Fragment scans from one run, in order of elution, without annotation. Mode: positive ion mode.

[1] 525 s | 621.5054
164.9182 327
185.1128 266
209.0800 257
211.0902 341
297.2479 243
341.1702 299
362.2287 378
363.2122 355
433.3488 275
434.3614 243
499.3692 233
533.7538 261
618.4550 238
619.4603 999

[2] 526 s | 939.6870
226.9510 999
263.2323 544
317.1698 568
405.1434 718
406.1378 491
430.9225 568
601.4146 556
659.3579 610
660.3637 849
683.3630 975
684.3619 843
777.5576 580
936.7141 467
937.6681 496

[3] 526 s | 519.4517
114.9574 115
173.1276 117
177.1222 112
181.8348 130
182.2051 150
189.0457 112
217.1236 97
252.7721 142
263.1620 999
264.1585 291
433.3632 107
471.2997 120
473.3526 122
517.3744 97

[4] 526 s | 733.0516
226.9505 222
419.2480 94
692.0920 78
697.4860 79
698.4880 785
698.9875 999
699.4865 334
699.9880 171
700.4928 135
701.4732 87
729.5314 137
730.5330 147
731.0400 114
731.5379 293

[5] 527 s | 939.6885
127.0389 380
158.9619 775
226.9503 968
265.9631 640
487.2936 395
521.3112 999
615.4386 395
659.3578 687
660.3772 494
683.3675 567
684.3638 400
777.5422 770
778.5566 406
937.6933 385

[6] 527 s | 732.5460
226.9514 127
418.2304 129
445.2465 127
697.4730 197
697.9828 149
698.4838 999
698.9880 930
699.4908 385
699.9777 309
728.5199 120
729.5300 199
730.5163 171
730.5533 146
732.5410 287

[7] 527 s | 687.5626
164.9173 152
173.1555 321
214.1582 215
377.2205 207
401.2281 213
402.2254 169
403.2384 156
617.4259 150
631.4786 169
684.4615 307
684.9700 167
685.4368 999
685.5002 788
685.9910 169

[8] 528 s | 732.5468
158.9598 32
226.9505 59
430.9101 30
434.2876 28
697.4867 33
698.4884 999
698.9883 608
699.4908 394
699.6669 29
699.9947 121
700.4936 51
729.5260 47
730.4874 41
730.5336 77

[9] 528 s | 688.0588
173.1534 344
185.1348 279
214.1590 258
265.9542 263
371.2391 235
401.2285 538
403.2400 342
684.4623 310
684.4871 329
685.4332 999
685.5017 858
685.9986 274
686.1454 232
686.4750 728

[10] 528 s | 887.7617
113.0637 359
158.9635 457
164.9171 524
226.9523 999
266.9773 384
345.1920 554
403.2552 713
430.9110 420
587.5336 359
629.4100 408
629.5128 341
632.4163 341
885.6207 481
885.6644 615

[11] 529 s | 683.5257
115.1094 602
173.1543 674
231.1924 505
365.1443 475
401.2286 999
403.2396 542
427.3061 512
429.2625 505
487.3259 602
652.9370 571
679.5922 451
680.9572 505
680.9973 445
681.4943 698

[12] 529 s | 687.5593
115.1112 234
173.1553 999
185.1383 195
214.1570 252
226.9489 228
243.1719 173
401.2255 457
405.2635 223
683.9689 227
684.4633 264
684.4994 323
684.9692 358
685.4387 674
685.5001 349

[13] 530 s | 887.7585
217.2175 444
226.9513 555
249.1590 436
365.1357 626
435.2366 436
541.5234 468
631.4092 999
685.5020 460
748.5285 444
869.6400 516
884.6097 500
884.7271 420
885.6489 968
885.7742 555

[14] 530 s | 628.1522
209.1175 431
244.1839 407
293.2538 431
315.1610 671
319.1833 527
345.2055 999
365.1434 551
365.2308 479
610.8872 423
624.9402 415
625.1093 423
625.4492 631
625.5174 479
626.4225 727

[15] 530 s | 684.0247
173.1581 546
185.1337 999
226.9589 669
231.1962 467
241.0308 453
243.1764 733
289.2346 446
312.1696 482
401.2305 941
427.2521 568
429.2788 676
545.3834 855
659.4587 575
681.4682 712

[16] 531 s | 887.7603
158.9630 868
164.9184 537
226.9513 779
256.9143 351
328.1974 351
355.2922 365
370.1946 351
546.4197 489
629.3965 365
631.4089 606
818.5994 358
820.0737 372
884.6752 448
885.6364 999

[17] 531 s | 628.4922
119.0851 552
142.9366 561
165.0703 552
217.0792 533
218.9201 514
226.9462 999
317.1723 637
375.2506 780
410.1441 523
545.3650 504
575.3857 609
619.1212 599
625.4456 590
626.4189 628

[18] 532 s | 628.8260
266.9783 470
313.2595 429
317.1697 718
343.2116 446
345.2003 454
396.2459 438
545.3896 528
563.4746 553
609.3887 479
609.4230 454
625.4158 603
625.4707 999
626.4684 801
627.1988 495

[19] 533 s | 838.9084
185.1345 180
226.9528 999
265.9628 212
362.9245 446
430.9130 272
469.9221 193
470.0184 169
566.8954 185
634.8734 250
771.5289 193
801.0529 169
835.6249 210
836.5738 226
837.0467 196

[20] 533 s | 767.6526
226.9518 999
353.2178 202
362.9267 391
430.9147 589
485.2793 202
498.9005 284
698.4883 901
698.9841 570
699.4806 413
730.2449 202
764.5801 425
765.5355 243
765.5434 243
765.5987 261

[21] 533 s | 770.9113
158.9653 190
226.9526 999
265.9597 277
294.9382 221
362.9270 411
401.9235 190
430.9139 301
498.9103 244
573.4137 207
698.9736 364
699.4814 217
740.0393 207
767.5894 354
768.5842 391

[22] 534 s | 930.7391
159.9682 266
208.8785 266
226.9557 686
327.0435 238
365.1406 439
559.4870 299
605.9248 271
789.5087 322
898.6437 261
927.6843 999
927.7049 812
928.7115 747
928.8967 387
929.1660 331

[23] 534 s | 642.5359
223.0953 307
233.0779 617
265.9622 548
304.9773 216
365.1314 202
366.1290 209
385.2332 999
386.2303 260
387.2203 289
389.2290 267
507.2894 234
563.8416 224
640.4359 379
640.4853 260

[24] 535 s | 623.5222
103.0713 162
107.0375 156
159.1160 377
175.1459 200
211.0947 999
212.0978 162
216.9364 174
311.3007 156
340.3512 236
395.3701 374
396.3715 195
501.0067 153
621.4242 171
621.5026 218

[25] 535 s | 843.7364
158.9650 802
198.9722 416
226.9496 678
265.9621 714
362.9193 685
401.9473 430
472.2811 430
587.3588 525
645.4647 561
689.5002 452
840.6501 642
841.5839 890
841.6272 999
841.6826 532

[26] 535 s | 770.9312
158.9657 399
226.9533 999
343.2173 263
353.2249 225
430.9370 310
485.2905 236
487.3181 376
500.5573 255
513.3020 360
595.4943 228
661.4452 290
767.5316 259
767.5889 542
768.6032 263

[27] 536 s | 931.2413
226.9557 754
265.9621 409
430.9291 317
448.1969 322
449.3764 338
586.4523 328
766.0497 317
911.5890 328
926.7095 366
927.6784 999
928.6924 656
929.2914 349
929.6582 666
929.6909 699

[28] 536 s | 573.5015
119.0830 147
158.1118 152
203.1419 144
226.2719 138
261.1489 999
262.9546 133
289.1818 136
291.1526 136
303.1945 147
332.2848 144
411.3593 230
412.3644 235
570.6785 144
570.7335 144

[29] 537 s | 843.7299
226.9511 999
227.0653 465
265.9621 586
348.1954 517
503.2913 646
559.3250 482
585.3491 542
587.3363 603
587.3898 689
798.2406 551
840.5629 586
841.2303 482
841.6140 930
841.6683 818

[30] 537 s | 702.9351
158.9653 179
226.9530 281
227.9591 66
361.2300 68
362.9100 69
391.2422 87
417.2280 163
690.1583 62
698.7208 60
698.9863 949
699.4907 999
699.9944 266
700.4933 222
700.9792 94

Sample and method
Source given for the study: LapTop
Instrument: maXis
Study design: 47 runs from 96-well plate positions, measured on a maXis instrument.
Title: LapTop v2
